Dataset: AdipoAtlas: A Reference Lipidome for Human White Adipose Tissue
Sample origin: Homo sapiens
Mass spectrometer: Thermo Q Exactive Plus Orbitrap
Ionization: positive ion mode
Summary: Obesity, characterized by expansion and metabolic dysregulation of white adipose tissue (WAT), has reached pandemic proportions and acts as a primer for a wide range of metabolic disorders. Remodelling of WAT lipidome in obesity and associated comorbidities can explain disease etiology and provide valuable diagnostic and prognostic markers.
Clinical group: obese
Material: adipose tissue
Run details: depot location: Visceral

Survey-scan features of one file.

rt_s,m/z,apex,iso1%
30,160.949,1.9e5,-
30,303.289,1.9e5,-
30,274.068,1.8e5,-
30,416.268,1.6e6,20
30,372.241,5.4e5,23
30,400.273,2.4e5,29
30,354.239,2.3e5,-
30,497.258,1.8e5,34
31,336.311,1.3e6,19
31,421.223,2.7e5,28
31,202.974,2.7e5,-
31,214.096,2.1e5,-
31,460.294,1.4e6,22
31,492.324,7.4e5,38
31,319.284,6.1e5,19
31,165.114,6.0e5,-
31,488.325,5.8e5,-
31,475.297,5.7e5,32
31,169.086,4.6e5,-
31,230.059,3.8e5,-
31,408.368,3.6e5,22
31,532.352,3.2e5,25
31,452.395,3.2e5,19
31,243.159,2.4e5,-
31,363.310,1.8e5,-
31,520.355,1.7e5,-
32,504.320,7.2e5,25
32,253.011,1.9e5,-
32,235.000,1.9e5,-
34,916.797,4.7e5,52
34,928.833,4.6e5,-
34,927.821,4.6e5,-
34,894.755,4.1e5,54
34,923.790,3.9e5,-
34,918.812,3.9e5,-
34,862.750,3.4e5,-
34,512.416,3.3e5,-
34,817.711,3.1e5,-
34,930.849,3.1e5,94
34,836.771,2.7e5,-
